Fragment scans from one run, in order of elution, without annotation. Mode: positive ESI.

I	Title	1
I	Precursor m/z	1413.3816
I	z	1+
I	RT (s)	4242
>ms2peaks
783.2008[19]
805.2469[58]
806.1844[100]
809.0703[25]
852.1614[26]
1007.2672[22]
1158.4319[19]
1349.5745[17]
1353.7301[30]
1395.3279[30]
$$$$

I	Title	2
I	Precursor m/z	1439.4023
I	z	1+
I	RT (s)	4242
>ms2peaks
563.7610[10]
833.1882[100]
861.5874[12]
964.2946[9]
1187.3687[12]
1198.6184[16]
1244.7933[8]
1248.5934[9]
1254.6199[8]
1422.8094[8]
$$$$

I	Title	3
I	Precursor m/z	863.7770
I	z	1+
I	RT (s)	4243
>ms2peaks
92.0274[40]
106.9189[43]
151.0121[40]
289.2589[55]
302.3253[39]
492.1577[39]
525.4612[68]
807.6825[100]
844.9238[64]
845.9317[59]
$$$$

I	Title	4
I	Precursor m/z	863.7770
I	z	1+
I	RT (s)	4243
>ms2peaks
525.6135[20]
549.7632[35]
564.7355[23]
577.7115[26]
590.7255[23]
592.7784[18]
807.9808[100]
845.4100[54]
846.1801[85]
847.1187[56]
$$$$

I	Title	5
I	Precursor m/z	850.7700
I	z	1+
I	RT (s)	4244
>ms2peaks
549.7171[32]
550.7321[100]
551.7106[99]
576.7582[41]
577.7408[60]
578.7746[49]
579.7593[57]
604.8160[25]
605.8171[33]
834.0269[45]
$$$$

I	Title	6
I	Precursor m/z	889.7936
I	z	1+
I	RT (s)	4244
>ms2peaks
533.7687[20]
575.8621[18]
589.7252[40]
590.7560[40]
591.8624[32]
603.8254[18]
855.1937[30]
871.3068[24]
872.2162[72]
873.1234[100]
$$$$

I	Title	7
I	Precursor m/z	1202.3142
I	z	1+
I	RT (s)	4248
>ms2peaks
282.3157[6]
296.3317[11]
316.2459[2]
338.3774[3]
352.3940[16]
576.6438[5]
590.6591[7]
594.6548[100]
608.6703[98]
1079.6471[2]
$$$$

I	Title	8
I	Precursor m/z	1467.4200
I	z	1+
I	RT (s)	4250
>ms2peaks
608.8197[43]
783.8761[48]
860.1588[69]
869.0526[34]
879.9258[38]
907.1129[50]
1122.7445[44]
1213.3966[53]
1404.7521[50]
1449.5656[100]
$$$$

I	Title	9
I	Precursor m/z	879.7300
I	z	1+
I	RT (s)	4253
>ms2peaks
571.6900[6]
575.8510[10]
577.7750[8]
578.7705[7]
597.7306[100]
599.7874[31]
623.7729[24]
625.7493[42]
824.0006[15]
862.1493[7]
$$$$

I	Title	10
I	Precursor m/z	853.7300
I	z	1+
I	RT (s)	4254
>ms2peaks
549.6773[8]
571.7271[76]
573.7144[16]
575.8086[9]
577.7296[11]
580.8257[6]
597.7228[100]
599.7164[67]
625.7552[18]
836.0973[12]
$$$$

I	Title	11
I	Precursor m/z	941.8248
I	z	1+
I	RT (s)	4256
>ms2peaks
602.7079[5]
868.1045[6]
882.2916[9]
886.0088[46]
905.2769[9]
906.2023[7]
909.1819[6]
923.2476[44]
924.1671[100]
925.1569[26]
$$$$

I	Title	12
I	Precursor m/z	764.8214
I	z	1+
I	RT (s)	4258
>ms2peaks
608.9301[6]
690.0037[3]
708.9264[3]
709.9492[4]
712.0547[11]
729.0116[5]
730.0411[49]
746.1506[5]
747.0829[40]
748.0298[100]
$$$$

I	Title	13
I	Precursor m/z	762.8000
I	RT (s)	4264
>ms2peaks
113.0962[4]
184.0734[100]
185.0771[16]
186.0783[6]
341.6736[3]
348.8199[3]
362.3134[3]
599.5312[3]
627.2698[3]
744.8058[6]
$$$$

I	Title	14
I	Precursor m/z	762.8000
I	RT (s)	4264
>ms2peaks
184.2218[9]
409.4183[6]
577.7791[11]
710.1024[4]
726.9899[5]
728.0399[39]
729.0331[6]
744.3047[8]
745.1466[59]
746.0143[100]
$$$$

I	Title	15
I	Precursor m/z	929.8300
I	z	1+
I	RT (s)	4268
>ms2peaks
604.7762[19]
605.7698[20]
623.7740[12]
628.7592[19]
629.7767[37]
630.7899[32]
895.0894[16]
911.3969[23]
912.1611[65]
913.0787[100]
$$$$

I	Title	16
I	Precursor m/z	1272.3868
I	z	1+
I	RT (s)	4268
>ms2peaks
352.3925[4]
356.3886[13]
608.6703[67]
664.7322[100]
$$$$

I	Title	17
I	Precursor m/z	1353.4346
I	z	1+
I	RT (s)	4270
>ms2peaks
750.8549[35]
766.0551[48]
766.9291[44]
768.0233[59]
768.9019[40]
778.0995[33]
778.8287[37]
792.9934[100]
1293.5096[31]
1335.6411[79]
$$$$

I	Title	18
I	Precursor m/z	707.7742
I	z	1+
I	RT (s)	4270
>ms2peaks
184.1960[10]
356.3993[13]
577.8873[12]
618.9197[11]
623.0197[9]
651.7573[13]
673.0034[11]
689.0175[57]
689.9562[100]
690.9296[69]
$$$$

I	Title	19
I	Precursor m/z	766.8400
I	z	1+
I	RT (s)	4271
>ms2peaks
625.8104[2]
635.9011[10]
711.7537[28]
714.0773[3]
731.0770[12]
731.9661[17]
748.1514[9]
749.0112[100]
749.9293[16]
$$$$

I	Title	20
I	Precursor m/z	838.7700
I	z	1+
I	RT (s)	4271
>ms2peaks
538.6628[63]
539.6736[54]
551.6845[32]
552.7021[35]
553.6860[40]
564.7095[80]
565.6899[100]
578.7617[45]
579.7053[54]
821.9983[32]
$$$$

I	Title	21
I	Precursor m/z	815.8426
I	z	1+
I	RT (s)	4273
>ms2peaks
184.1159[27]
561.7569[5]
609.9094[11]
756.0225[8]
758.0408[8]
759.9070[38]
772.0725[8]
780.0668[16]
798.0405[100]
799.3170[7]
$$$$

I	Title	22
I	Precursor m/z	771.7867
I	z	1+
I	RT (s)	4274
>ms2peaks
421.5088[7]
505.6713[7]
519.6869[6]
533.7421[7]
561.7217[7]
645.9117[6]
687.9175[7]
735.9589[11]
753.0830[11]
754.0011[100]
$$$$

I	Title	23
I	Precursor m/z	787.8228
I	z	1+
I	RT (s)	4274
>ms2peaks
95.0856[2]
97.1011[3]
109.1012[4]
123.1167[5]
124.9997[2]
184.0733[100]
185.0770[4]
770.8126[4]
$$$$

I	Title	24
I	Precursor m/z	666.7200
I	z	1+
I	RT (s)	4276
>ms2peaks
338.3779[13]
339.3829[11]
352.3938[26]
353.3960[34]
354.4000[12]
356.3882[74]
357.3916[100]
358.3949[36]
647.7276[20]
648.7204[12]
$$$$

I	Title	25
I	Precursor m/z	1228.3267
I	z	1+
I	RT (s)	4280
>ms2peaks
606.9102[12]
608.8964[81]
620.8796[100]
624.8402[26]
625.7894[30]
652.8297[18]
653.8557[23]
666.8486[13]
667.7822[25]
1210.5211[41]
$$$$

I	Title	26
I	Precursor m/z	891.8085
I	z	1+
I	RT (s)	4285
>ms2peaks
95.0856[95]
109.1010[51]
135.1167[52]
289.2524[60]
339.2894[100]
553.4941[82]
571.5074[62]
577.4857[50]
835.7126[70]
872.9592[92]
$$$$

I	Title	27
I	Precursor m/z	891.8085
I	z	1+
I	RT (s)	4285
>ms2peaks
535.7308[28]
553.6670[52]
577.7586[45]
591.8258[30]
592.8395[30]
603.7758[32]
835.9436[52]
873.4990[70]
874.2084[100]
875.1619[65]
$$$$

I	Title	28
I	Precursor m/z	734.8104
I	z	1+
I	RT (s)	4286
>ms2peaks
268.3003[5]
296.3315[6]
478.5355[33]
479.5389[7]
506.5665[32]
507.5692[7]
534.5981[9]
716.8024[15]
717.8051[6]
734.8120[100]
$$$$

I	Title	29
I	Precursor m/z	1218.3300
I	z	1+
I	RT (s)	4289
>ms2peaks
353.3956[2]
608.6704[49]
609.6741[100]
610.6776[50]
$$$$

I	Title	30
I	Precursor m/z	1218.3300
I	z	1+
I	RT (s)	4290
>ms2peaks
608.8907[54]
609.8738[100]
610.8395[50]
611.6927[3]
$$$$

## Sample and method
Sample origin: Homo sapiens
Instrument: LTQ Orbitrap Velos
Study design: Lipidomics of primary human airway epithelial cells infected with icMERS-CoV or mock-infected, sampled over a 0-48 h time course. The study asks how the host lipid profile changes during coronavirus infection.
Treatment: icMERS-CoV infection
Method: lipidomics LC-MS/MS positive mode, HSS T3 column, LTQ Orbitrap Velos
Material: primary human airway epithelial cells
Time: 12 h
Title: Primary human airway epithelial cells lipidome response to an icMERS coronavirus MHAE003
